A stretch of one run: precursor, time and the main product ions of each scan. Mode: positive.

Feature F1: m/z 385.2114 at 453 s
peak(255.103, 111); peak(267.102, 134);
peak(279.167, 102); peak(281.112, 141);
peak(283.097, 117); peak(297.144, 103);
peak(305.145, 101); peak(321.222, 188);
peak(323.156, 164); peak(325.100, 162);
peak(337.174, 227); peak(339.153, 307);
peak(341.109, 103); peak(347.103, 132);
peak(349.133, 287); peak(365.147, 831);
peak(366.207, 300); peak(367.206, 1000)

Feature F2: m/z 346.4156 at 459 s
peak(282.308, 49); peak(285.189, 48);
peak(299.214, 41); peak(300.009, 31);
peak(301.150, 33); peak(303.165, 31);
peak(309.161, 44); peak(310.195, 76);
peak(312.074, 31); peak(319.156, 41);
peak(326.236, 48); peak(327.225, 177);
peak(328.260, 1000); peak(329.303, 215);
peak(333.879, 37)

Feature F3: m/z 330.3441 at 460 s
peak(241.203, 59); peak(266.199, 508);
peak(267.198, 97); peak(284.237, 1000);
peak(285.215, 207); peak(312.217, 360);
peak(313.152, 73)

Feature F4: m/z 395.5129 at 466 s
peak(243.097, 750); peak(255.147, 206);
peak(263.143, 340); peak(275.185, 198);
peak(289.122, 274); peak(291.132, 350);
peak(305.100, 205); peak(307.140, 336);
peak(317.109, 353); peak(331.234, 316);
peak(333.111, 233); peak(335.202, 375);
peak(341.136, 189); peak(349.167, 559);
peak(359.153, 329); peak(377.126, 1000);
peak(378.177, 187); peak(379.142, 479)

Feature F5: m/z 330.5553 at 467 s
peak(241.191, 70); peak(261.164, 36);
peak(266.241, 349); peak(267.200, 63);
peak(269.203, 31); peak(273.181, 43);
peak(273.991, 30); peak(284.232, 1000);
peak(285.059, 35); peak(285.285, 37);
peak(287.090, 41); peak(303.116, 49);
peak(311.021, 40); peak(311.242, 41);
peak(312.208, 342); peak(313.164, 62);
peak(314.053, 86)

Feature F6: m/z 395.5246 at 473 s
peak(241.103, 285); peak(243.121, 594);
peak(263.136, 188); peak(289.184, 200);
peak(291.119, 231); peak(293.147, 239);
peak(307.171, 173); peak(317.106, 222);
peak(331.168, 220); peak(333.146, 160);
peak(335.135, 270); peak(337.139, 178);
peak(349.200, 718); peak(350.154, 137);
peak(359.140, 461); peak(377.189, 1000);
peak(378.176, 304); peak(379.188, 182)

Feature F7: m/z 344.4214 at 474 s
peak(217.111, 47); peak(240.176, 1000);
peak(241.223, 172); peak(271.136, 33);
peak(280.231, 146); peak(281.324, 45);
peak(282.267, 31); peak(298.217, 257);
peak(325.096, 43); peak(326.247, 402);
peak(327.166, 43); peak(327.376, 39);
peak(328.144, 45)

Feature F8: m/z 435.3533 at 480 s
peak(373.183, 66); peak(375.186, 510);
peak(389.202, 93); peak(391.179, 1000);
peak(392.185, 231); peak(393.222, 44);
peak(415.224, 44); peak(416.052, 39);
peak(417.142, 432); peak(417.787, 50);
peak(418.154, 122); peak(419.189, 244)

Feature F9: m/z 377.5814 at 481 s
peak(225.087, 96); peak(247.187, 171);
peak(273.054, 92); peak(275.144, 180);
peak(291.062, 244); peak(303.081, 174);
peak(313.143, 107); peak(315.172, 153);
peak(317.134, 225); peak(319.140, 104);
peak(331.149, 665); peak(332.146, 169);
peak(333.180, 226); peak(335.160, 235);
peak(341.143, 237); peak(349.153, 171);
peak(359.127, 1000); peak(360.048, 94)

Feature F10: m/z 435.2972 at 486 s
peak(373.198, 50); peak(375.141, 59);
peak(377.134, 41); peak(389.179, 617);
peak(390.206, 178); peak(391.185, 516);
peak(392.198, 118); peak(393.162, 35);
peak(415.210, 139); peak(416.204, 80);
peak(417.146, 1000); peak(418.170, 240);
peak(419.165, 78)

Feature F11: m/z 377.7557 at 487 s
peak(215.092, 129); peak(225.122, 185);
peak(275.147, 89); peak(283.101, 109);
peak(291.057, 114); peak(303.098, 103);
peak(315.082, 123); peak(317.181, 240);
peak(319.151, 119); peak(331.144, 807);
peak(332.141, 148); peak(333.207, 219);
peak(335.173, 239); peak(341.163, 177);
peak(349.177, 246); peak(358.224, 112);
peak(359.155, 1000); peak(360.101, 145)

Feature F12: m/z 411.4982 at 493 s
peak(149.064, 64); peak(209.111, 109);
peak(227.107, 703); peak(228.105, 87);
peak(271.101, 215); peak(333.148, 150);
peak(337.136, 69); peak(347.146, 92);
peak(351.193, 163); peak(357.149, 92);
peak(365.183, 128); peak(374.115, 84);
peak(375.156, 371); peak(376.138, 93);
peak(392.156, 142); peak(392.705, 55);
peak(393.165, 1000); peak(394.151, 210)

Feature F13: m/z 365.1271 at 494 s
peak(121.088, 492); peak(157.092, 301);
peak(213.139, 215); peak(225.180, 310);
peak(241.128, 348); peak(243.108, 325);
peak(249.139, 327); peak(251.084, 182);
peak(263.139, 218); peak(277.110, 465);
peak(279.131, 466); peak(291.143, 213);
peak(303.193, 181); peak(305.175, 337);
peak(319.188, 711); peak(335.203, 427);
peak(345.164, 458); peak(347.218, 1000)

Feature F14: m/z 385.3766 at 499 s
peak(147.131, 147); peak(185.136, 109);
peak(201.058, 126); peak(213.081, 168);
peak(215.114, 151); peak(227.113, 130);
peak(231.023, 132); peak(247.064, 123);
peak(267.122, 178); peak(269.134, 142);
peak(285.100, 119); peak(307.204, 114);
peak(321.276, 158); peak(337.239, 135);
peak(339.218, 215); peak(349.260, 380);
peak(367.241, 1000); peak(368.241, 267)

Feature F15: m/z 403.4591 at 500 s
peak(189.129, 59); peak(201.058, 49);
peak(213.112, 33); peak(215.136, 46);
peak(235.062, 40); peak(241.147, 34);
peak(271.114, 35); peak(293.249, 34);
peak(322.200, 56); peak(325.230, 40);
peak(337.228, 42); peak(339.195, 45);
peak(349.186, 156); peak(350.185, 59);
peak(367.226, 476); peak(368.217, 125);
peak(385.237, 1000); peak(386.220, 136)

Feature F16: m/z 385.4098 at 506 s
peak(185.154, 99); peak(201.143, 149);
peak(213.128, 187); peak(215.110, 185);
peak(217.150, 199); peak(231.132, 152);
peak(232.166, 113); peak(241.121, 104);
peak(291.148, 107); peak(311.237, 130);
peak(321.220, 142); peak(337.210, 137);
peak(339.185, 217); peak(349.179, 353);
peak(365.208, 194); peak(366.201, 356);
peak(367.199, 1000); peak(368.166, 189)

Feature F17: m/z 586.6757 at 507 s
peak(238.087, 30); peak(294.086, 36);
peak(296.155, 49); peak(312.078, 188);
peak(330.123, 664); peak(331.123, 130);
peak(332.087, 72); peak(568.329, 1000);
peak(569.331, 353); peak(570.368, 61)

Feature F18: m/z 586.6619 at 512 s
peak(294.065, 39); peak(312.123, 267);
peak(313.141, 84); peak(330.140, 967);
peak(331.116, 228); peak(332.140, 93);
peak(567.356, 49); peak(568.353, 1000);
peak(569.361, 413); peak(570.382, 111)

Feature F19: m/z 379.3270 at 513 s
peak(223.127, 70); peak(257.115, 332);
peak(263.161, 350); peak(267.165, 98);
peak(315.202, 217); peak(317.201, 285);
peak(318.258, 97); peak(319.156, 142);
peak(331.173, 444); peak(332.167, 165);
peak(333.210, 358); peak(334.238, 76);
peak(341.147, 90); peak(343.149, 187);
peak(359.176, 504); peak(360.175, 205);
peak(361.157, 1000); peak(362.174, 181)

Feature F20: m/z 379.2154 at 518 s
peak(239.147, 72); peak(257.111, 156);
peak(263.074, 70); peak(283.093, 128);
peak(299.166, 74); peak(315.166, 227);
peak(316.207, 75); peak(317.186, 350);
peak(319.104, 193); peak(331.197, 757);
peak(332.191, 275); peak(333.164, 271);
peak(341.112, 187); peak(343.222, 96);
peak(359.151, 1000); peak(360.165, 290);
peak(361.152, 583); peak(362.159, 96)

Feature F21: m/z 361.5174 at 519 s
peak(223.083, 138); peak(240.114, 119);
peak(241.142, 124); peak(261.097, 158);
peak(273.107, 132); peak(275.150, 158);
peak(301.132, 345); peak(302.122, 192);
peak(303.198, 159); peak(315.153, 1000);
peak(317.134, 149); peak(318.107, 222);
peak(319.131, 240); peak(325.113, 260);
peak(332.183, 196); peak(342.188, 432);
peak(343.143, 682); peak(345.168, 150)

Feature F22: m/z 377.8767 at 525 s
peak(263.134, 91); peak(275.091, 148);
peak(279.158, 153); peak(291.099, 72);
peak(293.089, 162); peak(299.117, 80);
peak(305.101, 62); peak(315.147, 111);
peak(317.160, 148); peak(319.157, 217);
peak(331.187, 564); peak(332.157, 142);
peak(333.194, 166); peak(341.160, 298);
peak(343.090, 80); peak(359.143, 1000);
peak(360.141, 240); peak(361.172, 351)

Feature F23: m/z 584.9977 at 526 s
peak(229.069, 41); peak(266.081, 62);
peak(294.097, 46); peak(312.133, 347);
peak(313.202, 43); peak(328.100, 67);
peak(330.143, 1000); peak(331.062, 99);
peak(331.223, 34); peak(423.110, 34);
peak(522.372, 79); peak(523.366, 34);
peak(539.291, 41); peak(565.255, 82);
peak(566.239, 100); peak(566.464, 57);
peak(568.368, 403); peak(569.349, 75)

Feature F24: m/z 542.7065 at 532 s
peak(184.106, 73); peak(196.082, 113);
peak(210.038, 42); peak(236.107, 50);
peak(239.048, 67); peak(254.104, 345);
peak(255.122, 106); peak(272.082, 1000);
peak(273.121, 141); peak(459.148, 31);
peak(524.351, 479); peak(525.422, 152);
peak(526.265, 32)

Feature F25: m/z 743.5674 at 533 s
peak(220.074, 99); peak(327.203, 43);
peak(355.138, 140); peak(395.212, 204);
peak(396.251, 58); peak(423.167, 1000);
peak(424.160, 197); peak(494.235, 43);
peak(512.204, 158); peak(513.227, 44);
peak(675.232, 186); peak(676.188, 55)

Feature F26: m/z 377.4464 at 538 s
peak(255.066, 63); peak(279.120, 188);
peak(283.179, 64); peak(299.147, 79);
peak(301.168, 62); peak(313.149, 66);
peak(315.139, 90); peak(317.175, 180);
peak(319.123, 173); peak(320.097, 47);
peak(331.178, 841); peak(332.183, 208);
peak(333.144, 76); peak(341.147, 258);
peak(342.152, 78); peak(349.144, 54);
peak(359.175, 1000); peak(360.170, 360)

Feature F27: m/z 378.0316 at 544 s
peak(201.126, 38); peak(227.168, 49);
peak(239.100, 36); peak(257.135, 37);
peak(265.095, 52); peak(275.120, 282);
peak(279.142, 34); peak(287.136, 53);
peak(293.117, 327); peak(303.167, 35);
peak(305.156, 141); peak(315.204, 44);
peak(319.150, 77); peak(331.162, 85);
peak(333.194, 230); peak(343.130, 102);
peak(359.189, 104); peak(361.159, 1000)

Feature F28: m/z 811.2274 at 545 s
peak(371.131, 76); peak(373.115, 110);
peak(412.867, 102); peak(415.154, 700);
peak(416.038, 120); peak(417.113, 1000);
peak(419.278, 195); peak(483.202, 97);
peak(484.137, 112); peak(512.362, 98);
peak(549.077, 122); peak(756.362, 117);
peak(757.268, 74); peak(767.448, 245);
peak(774.366, 193); peak(775.233, 97);
peak(792.301, 135); peak(793.295, 136)

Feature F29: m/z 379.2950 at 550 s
peak(239.146, 57); peak(247.135, 85);
peak(275.106, 360); peak(276.080, 61);
peak(293.145, 613); peak(294.141, 105);
peak(305.193, 107); peak(319.168, 196);
peak(331.186, 57); peak(333.207, 289);
peak(337.163, 679); peak(338.170, 123);
peak(343.148, 166); peak(351.220, 61);
peak(359.134, 144); peak(360.181, 69);
peak(361.168, 1000); peak(362.194, 211)

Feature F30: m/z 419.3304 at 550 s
peak(184.059, 182); peak(197.049, 77);
peak(211.077, 43); peak(267.055, 76);
peak(268.081, 250); peak(269.117, 286);
peak(279.107, 42); peak(359.186, 40);
peak(361.161, 34); peak(364.187, 44);
peak(373.159, 307); peak(374.183, 89);
peak(375.181, 975); peak(376.126, 173);
peak(377.192, 67); peak(401.194, 137);
peak(403.181, 1000)

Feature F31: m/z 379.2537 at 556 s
peak(247.141, 62); peak(275.105, 290);
peak(276.109, 101); peak(287.134, 109);
peak(293.105, 388); peak(294.139, 60);
peak(305.209, 98); peak(317.176, 63);
peak(319.164, 161); peak(331.187, 160);
peak(333.190, 236); peak(334.234, 107);
peak(337.212, 196); peak(343.129, 104);
peak(359.166, 248); peak(360.164, 76);
peak(361.164, 1000); peak(362.172, 225)

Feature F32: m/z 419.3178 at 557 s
peak(184.065, 85); peak(197.103, 41);
peak(267.107, 136); peak(268.117, 160);
peak(269.104, 76); peak(373.173, 96);
peak(375.193, 1000); peak(376.198, 241)

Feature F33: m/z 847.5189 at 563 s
peak(300.077, 130); peak(301.062, 177);
peak(321.116, 120); peak(363.065, 145);
peak(405.121, 203); peak(406.099, 1000);
peak(407.134, 718); peak(408.078, 111);
peak(434.111, 151); peak(450.074, 349);
peak(451.087, 967); peak(452.080, 437);
peak(455.158, 228); peak(456.185, 109);
peak(714.270, 311); peak(715.270, 174);
peak(788.255, 103); peak(789.265, 103)

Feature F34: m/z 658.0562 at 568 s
peak(201.111, 78); peak(209.036, 69);
peak(245.100, 137); peak(246.040, 74);
peak(262.147, 74); peak(319.281, 61);
peak(321.199, 66); peak(351.242, 76);
peak(377.117, 90); peak(379.150, 401);
peak(380.184, 88); peak(396.160, 61);
peak(413.709, 92); peak(414.137, 1000);
peak(414.935, 134); peak(415.176, 267);
peak(600.197, 161); peak(640.280, 73)

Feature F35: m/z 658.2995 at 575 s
peak(245.151, 137); peak(247.110, 115);
peak(275.169, 232); peak(293.075, 105);
peak(301.138, 156); peak(315.203, 142);
peak(333.171, 206); peak(344.255, 147);
peak(351.200, 201); peak(361.123, 202);
peak(377.156, 257); peak(379.204, 1000);
peak(380.160, 228); peak(414.152, 483);
peak(415.126, 127); peak(600.194, 141);
peak(638.264, 191); peak(640.221, 172)

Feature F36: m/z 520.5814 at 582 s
peak(184.038, 1000); peak(185.082, 76);
peak(502.285, 863); peak(503.309, 163);
peak(504.325, 44)

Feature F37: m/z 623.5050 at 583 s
peak(251.096, 127); peak(332.297, 139);
peak(350.943, 108); peak(369.127, 385);
peak(423.141, 1000); peak(424.139, 326);
peak(425.189, 120); peak(442.269, 112);
peak(477.149, 312); peak(495.051, 280);
peak(495.274, 370); peak(496.328, 109);
peak(551.167, 939); peak(552.202, 168);
peak(569.168, 886); peak(570.103, 171);
peak(604.321, 362); peak(605.160, 158)

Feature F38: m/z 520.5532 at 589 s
peak(184.040, 295); peak(502.290, 1000);
peak(503.269, 231)

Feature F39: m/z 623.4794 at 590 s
peak(347.169, 376); peak(349.061, 511);
peak(361.036, 409); peak(369.068, 450);
peak(419.155, 446); peak(423.293, 989);
peak(469.146, 485); peak(477.083, 748);
peak(495.109, 574); peak(551.200, 532);
peak(559.302, 502); peak(562.921, 420);
peak(569.159, 934); peak(576.238, 378);
peak(592.175, 668); peak(604.266, 945);
peak(605.343, 975); peak(606.335, 1000)

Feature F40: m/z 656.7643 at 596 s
peak(259.097, 197); peak(261.105, 223);
peak(289.123, 146); peak(299.122, 99);
peak(301.058, 102); peak(303.161, 141);
peak(313.110, 138); peak(319.182, 133);
peak(331.173, 682); peak(332.217, 177);
peak(333.171, 97); peak(341.113, 276);
peak(359.122, 445); peak(360.189, 102);
peak(377.151, 1000); peak(378.147, 351);
peak(620.218, 113); peak(638.204, 493)

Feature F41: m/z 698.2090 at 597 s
peak(305.132, 165); peak(400.159, 715);
peak(401.139, 287); peak(402.237, 222);
peak(417.164, 288); peak(419.176, 180);
peak(441.141, 276); peak(442.168, 177);
peak(584.367, 1000); peak(585.359, 287);
peak(586.342, 268); peak(604.158, 216);
peak(647.174, 174); peak(648.259, 271);
peak(650.191, 238); peak(678.052, 258);
peak(679.286, 218); peak(681.225, 186)

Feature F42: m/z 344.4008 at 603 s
peak(120.082, 1000); peak(121.100, 41);
peak(161.147, 59); peak(229.173, 31);
peak(230.251, 31); peak(247.020, 34);
peak(283.233, 59); peak(284.084, 31);
peak(296.196, 36); peak(297.282, 32);
peak(298.273, 47); peak(300.304, 837);
peak(301.226, 192); peak(315.161, 37);
peak(324.190, 48); peak(325.143, 47);
peak(326.128, 37); peak(334.678, 35)

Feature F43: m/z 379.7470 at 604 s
peak(211.040, 109); peak(275.106, 321);
peak(281.160, 116); peak(293.094, 443);
peak(294.143, 167); peak(305.149, 151);
peak(319.150, 321); peak(321.194, 113);
peak(332.142, 214); peak(333.140, 318);
peak(334.227, 159); peak(343.190, 209);
peak(350.115, 120); peak(351.140, 127);
peak(360.107, 156); peak(361.180, 1000);
peak(362.168, 218); peak(363.108, 114)

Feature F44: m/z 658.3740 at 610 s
peak(247.054, 114); peak(257.100, 84);
peak(275.048, 122); peak(333.196, 171);
peak(337.112, 111); peak(351.200, 318);
peak(361.096, 115); peak(378.211, 94);
peak(379.200, 1000); peak(380.215, 364);
peak(397.188, 91); peak(414.101, 530);
peak(415.080, 99); peak(579.276, 144);
peak(638.271, 100); peak(639.307, 166);
peak(640.326, 382); peak(641.411, 302)

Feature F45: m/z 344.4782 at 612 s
peak(184.173, 452); peak(186.205, 1000);
peak(187.241, 245); peak(202.138, 178);
peak(215.158, 72); peak(229.128, 158);
peak(240.228, 75); peak(282.209, 81);
peak(286.007, 41); peak(298.316, 59);
peak(300.306, 65); peak(307.203, 101);
peak(308.248, 44); peak(324.324, 39);
peak(325.202, 189); peak(326.224, 80);
peak(327.200, 64); peak(342.338, 277)

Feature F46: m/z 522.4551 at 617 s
peak(184.045, 1000); peak(504.300, 770);
peak(505.281, 171)

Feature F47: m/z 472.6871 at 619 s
peak(177.103, 104); peak(216.170, 265);
peak(313.181, 147); peak(344.269, 213);
peak(383.091, 111); peak(391.266, 151);
peak(411.162, 116); peak(415.317, 149);
peak(425.079, 277); peak(427.136, 115);
peak(427.388, 116); peak(430.143, 118);
peak(437.217, 190); peak(453.307, 742);
peak(454.336, 1000); peak(455.189, 698);
peak(456.134, 223); peak(462.198, 167)

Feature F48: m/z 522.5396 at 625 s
peak(184.056, 1000); peak(185.101, 53);
peak(301.050, 38); peak(315.157, 83);
peak(316.168, 40); peak(325.181, 65);
peak(410.242, 38); peak(411.191, 52);
peak(440.054, 44); peak(441.001, 44);
peak(459.161, 55); peak(464.985, 48);
peak(478.252, 64); peak(486.985, 41);
peak(503.313, 79); peak(504.293, 827);
peak(505.301, 414); peak(506.326, 60)

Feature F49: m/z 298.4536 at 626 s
peak(119.077, 217); peak(120.933, 155);
peak(129.080, 200); peak(131.074, 174);
peak(139.016, 120); peak(175.147, 182);
peak(185.024, 181); peak(187.147, 276);
peak(241.306, 155); peak(245.211, 397);
peak(253.181, 208); peak(255.042, 119);
peak(257.234, 288); peak(263.180, 493);
peak(278.203, 963); peak(279.076, 131);
peak(280.105, 156); peak(281.251, 1000)

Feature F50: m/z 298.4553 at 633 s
peak(113.007, 40); peak(137.130, 71);
peak(158.107, 39); peak(167.088, 41);
peak(168.042, 76); peak(181.073, 45);
peak(221.991, 39); peak(227.209, 125);
peak(233.196, 49); peak(237.094, 45);
peak(241.106, 72); peak(251.162, 106);
peak(254.099, 63); peak(261.246, 70);
peak(269.138, 43); peak(278.152, 1000);
peak(279.129, 429); peak(280.872, 42)

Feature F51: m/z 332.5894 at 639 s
peak(192.113, 36); peak(240.261, 1000);
peak(241.211, 124); peak(259.058, 36);
peak(313.171, 105); peak(314.245, 100)

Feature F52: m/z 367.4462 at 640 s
peak(157.095, 194); peak(187.153, 337);
peak(211.110, 167); peak(215.164, 199);
peak(225.153, 169); peak(227.135, 1000);
peak(228.078, 173); peak(229.181, 415);
peak(251.191, 174); peak(253.166, 274);
peak(267.113, 179); peak(271.142, 165);
peak(279.090, 189); peak(307.153, 264);
peak(321.226, 908); peak(322.236, 295);
peak(349.187, 635); peak(350.211, 290)

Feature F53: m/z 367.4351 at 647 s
peak(187.197, 154); peak(225.099, 140);
peak(227.195, 253); peak(229.152, 152);
peak(239.041, 174); peak(251.155, 117);
peak(253.165, 225); peak(255.135, 239);
peak(265.197, 128); peak(267.180, 208);
peak(279.215, 129); peak(297.148, 116);
peak(307.229, 225); peak(321.251, 582);
peak(331.142, 415); peak(348.160, 144);
peak(349.196, 1000); peak(350.188, 292)

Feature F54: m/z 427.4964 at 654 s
peak(123.154, 100); peak(149.109, 65);
peak(261.101, 227); peak(267.070, 63);
peak(269.169, 96); peak(271.139, 161);
peak(283.178, 181); peak(284.153, 103);
peak(285.144, 160); peak(287.150, 236);
peak(311.204, 95); peak(321.218, 90);
peak(325.166, 191); peak(339.197, 237);
peak(340.183, 78); peak(408.286, 92);
peak(409.273, 1000); peak(410.253, 268)

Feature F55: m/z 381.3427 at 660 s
peak(121.163, 172); peak(263.214, 131);
peak(265.130, 291); peak(281.103, 204);
peak(293.213, 142); peak(294.072, 164);
peak(295.090, 237); peak(307.128, 135);
peak(318.240, 141); peak(319.224, 328);
peak(334.149, 174); peak(335.158, 158);
peak(336.106, 125); peak(337.234, 154);
peak(361.144, 334); peak(362.192, 634);
peak(363.223, 512); peak(364.284, 1000)

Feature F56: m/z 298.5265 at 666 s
peak(137.004, 289); peak(177.147, 289);
peak(187.070, 512); peak(201.241, 337);
peak(219.241, 557); peak(228.070, 468);
peak(233.273, 401); peak(235.233, 276);
peak(239.125, 385); peak(261.152, 245);
peak(265.012, 309); peak(268.268, 665);
peak(278.178, 277); peak(279.019, 1000);
peak(279.309, 703); peak(280.161, 256);
peak(281.223, 432); peak(283.987, 426)

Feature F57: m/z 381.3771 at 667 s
peak(227.151, 103); peak(229.138, 171);
peak(253.142, 103); peak(255.132, 129);
peak(265.133, 90); peak(291.204, 86);
peak(293.175, 107); peak(295.165, 150);
peak(307.224, 103); peak(316.324, 88);
peak(319.293, 73); peak(323.186, 74);
peak(334.246, 182); peak(335.269, 127);
peak(361.155, 417); peak(362.201, 326);
peak(363.223, 586); peak(364.239, 1000)

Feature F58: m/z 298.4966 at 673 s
peak(137.095, 282); peak(159.147, 207);
peak(183.167, 199); peak(189.025, 248);
peak(199.044, 312); peak(211.116, 402);
peak(215.084, 304); peak(241.047, 324);
peak(251.174, 244); peak(252.196, 286);
peak(257.022, 444); peak(260.116, 179);
peak(268.195, 307); peak(278.182, 404);
peak(279.139, 1000); peak(280.234, 486);
peak(281.020, 212); peak(284.115, 237)

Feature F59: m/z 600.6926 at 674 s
peak(257.129, 60); peak(301.352, 52);
peak(415.209, 120); peak(539.351, 50);
peak(540.352, 37); peak(546.518, 441);
peak(547.495, 182); peak(548.512, 44);
peak(562.511, 39); peak(564.498, 371);
peak(565.429, 177); peak(566.417, 41);
peak(580.451, 74); peak(581.356, 131);
peak(582.438, 631); peak(583.328, 1000);
peak(584.326, 247); peak(599.180, 192)

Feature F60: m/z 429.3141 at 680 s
peak(285.130, 37); peak(311.267, 1000);
peak(312.290, 115); peak(409.259, 133);
peak(410.295, 67)

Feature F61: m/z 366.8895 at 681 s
peak(171.150, 225); peak(185.119, 457);
peak(215.112, 255); peak(225.155, 276);
peak(227.166, 476); peak(239.059, 240);
peak(251.116, 310); peak(253.178, 302);
peak(265.191, 658); peak(266.174, 404);
peak(267.186, 539); peak(268.150, 291);
peak(305.117, 520); peak(319.187, 808);
peak(321.205, 1000); peak(347.173, 729);
peak(349.154, 499); peak(350.172, 230)

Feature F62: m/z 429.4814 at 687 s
peak(175.071, 30); peak(309.299, 73);
peak(311.292, 1000); peak(312.293, 109);
peak(410.268, 171); peak(411.239, 166);
peak(412.206, 47)

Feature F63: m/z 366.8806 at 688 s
peak(187.145, 129); peak(201.081, 117);
peak(211.074, 122); peak(213.141, 132);
peak(215.160, 236); peak(225.095, 217);
peak(227.161, 289); peak(229.147, 163);
peak(251.124, 136); peak(253.178, 188);
peak(265.136, 128); peak(267.182, 208);
peak(279.139, 148); peak(307.229, 199);
peak(311.139, 143); peak(321.217, 1000);
peak(347.178, 173); peak(349.184, 323)

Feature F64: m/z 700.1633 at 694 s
peak(227.119, 112); peak(239.105, 45);
peak(243.095, 62); peak(245.087, 135);
peak(261.171, 51); peak(279.128, 66);
peak(297.176, 137); peak(321.176, 115);
peak(339.112, 1000); peak(340.110, 120);
peak(344.286, 530); peak(345.317, 81);
peak(355.138, 89); peak(680.405, 150);
peak(681.436, 49); peak(682.388, 628);
peak(682.617, 62); peak(683.378, 177)

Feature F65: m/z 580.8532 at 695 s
peak(534.495, 106); peak(535.479, 57);
peak(546.434, 41); peak(552.504, 33);
peak(562.449, 1000); peak(562.754, 56);
peak(563.408, 471); peak(564.426, 100)

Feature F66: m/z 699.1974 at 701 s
peak(209.054, 158); peak(245.101, 640);
peak(246.122, 196); peak(277.119, 220);
peak(295.154, 243); peak(297.074, 141);
peak(335.122, 136); peak(337.115, 353);
peak(339.080, 301); peak(344.268, 318);
peak(355.151, 853); peak(356.170, 231);
peak(382.320, 218); peak(664.428, 154);
peak(679.327, 146); peak(680.388, 883);
peak(681.420, 394); peak(682.410, 1000)

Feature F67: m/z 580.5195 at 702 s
peak(217.131, 31); peak(301.191, 79);
peak(309.367, 37); peak(468.315, 52);
peak(533.313, 307); peak(534.371, 112);
peak(535.408, 78); peak(546.448, 117);
peak(551.321, 51); peak(552.389, 105);
peak(561.337, 76); peak(562.439, 1000);
peak(563.053, 48); peak(563.403, 257);
peak(564.424, 104)

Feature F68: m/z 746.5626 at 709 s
peak(230.056, 53); peak(243.127, 72);
peak(265.299, 40); peak(271.061, 96);
peak(297.126, 36); peak(328.308, 36);
peak(468.357, 123); peak(472.163, 79);
peak(486.261, 381); peak(487.293, 76);
peak(692.352, 48); peak(700.368, 34);
peak(710.482, 111); peak(711.441, 71);
peak(726.327, 71); peak(727.544, 60);
peak(728.418, 1000); peak(729.428, 294)

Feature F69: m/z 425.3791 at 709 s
peak(215.119, 152); peak(245.107, 241);
peak(246.058, 116); peak(277.125, 124);
peak(283.164, 54); peak(291.162, 80);
peak(301.142, 170); peak(319.174, 480);
peak(320.151, 115); peak(333.190, 87);
peak(347.180, 68); peak(363.219, 54);
peak(371.262, 306); peak(389.242, 1000);
peak(390.297, 156); peak(407.229, 633);
peak(408.234, 193); peak(409.401, 53)

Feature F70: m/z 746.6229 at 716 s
peak(265.226, 57); peak(386.227, 35);
peak(401.124, 150); peak(417.032, 38);
peak(468.266, 66); peak(486.290, 107);
peak(490.155, 39); peak(687.346, 36);
peak(700.422, 38); peak(708.324, 59);
peak(709.442, 82); peak(710.446, 171);
peak(711.469, 42); peak(726.496, 1000);
peak(727.014, 61); peak(727.479, 704);
peak(728.421, 712); peak(729.382, 353)

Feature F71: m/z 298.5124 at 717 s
peak(133.115, 124); peak(139.170, 185);
peak(152.991, 149); peak(158.178, 221);
peak(173.084, 136); peak(175.147, 195);
peak(183.053, 125); peak(187.146, 221);
peak(189.021, 136); peak(213.084, 372);
peak(227.171, 195); peak(253.210, 400);
peak(255.116, 375); peak(256.158, 238);
peak(257.208, 123); peak(261.101, 134);
peak(279.295, 1000); peak(284.835, 117)

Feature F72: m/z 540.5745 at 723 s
peak(161.059, 202); peak(173.085, 219);
peak(179.062, 405); peak(187.166, 104);
peak(224.063, 106); peak(233.123, 111);
peak(236.096, 94); peak(243.204, 281);
peak(246.054, 240); peak(247.996, 171);
peak(261.189, 1000); peak(262.119, 179);
peak(264.049, 216); peak(282.073, 143);
peak(449.268, 106); peak(509.209, 90);
peak(522.227, 161); peak(523.432, 109)

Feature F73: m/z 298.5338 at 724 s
peak(135.084, 204); peak(171.988, 434);
peak(172.993, 194); peak(216.960, 343);
peak(228.261, 246); peak(233.897, 295);
peak(239.198, 342); peak(251.053, 335);
peak(255.065, 258); peak(256.209, 253);
peak(262.116, 331); peak(263.100, 401);
peak(267.116, 190); peak(268.315, 566);
peak(270.277, 192); peak(278.195, 478);
peak(279.201, 1000); peak(281.125, 545)

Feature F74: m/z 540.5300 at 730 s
peak(173.162, 355); peak(246.048, 372);
peak(261.190, 1000); peak(282.074, 390);
peak(283.156, 430); peak(391.168, 630);
peak(409.273, 840); peak(411.245, 340);
peak(421.200, 383); peak(427.248, 523);
peak(459.128, 242); peak(480.329, 316);
peak(495.165, 358); peak(521.323, 486);
peak(522.279, 344); peak(523.213, 338);
peak(523.436, 459); peak(524.228, 306)

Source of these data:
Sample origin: Fungi
Instrument: amaZon X
Preparation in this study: Crude extracts of fungal strains in pure culture analysed by UPLC-ESI-MS/MS on an amaZon X ion trap.
Setting: root endosphere isolate
Method: UPLC-ESI-MS/MS, amaZon X
Material: crude extract of pure fungal culture
Data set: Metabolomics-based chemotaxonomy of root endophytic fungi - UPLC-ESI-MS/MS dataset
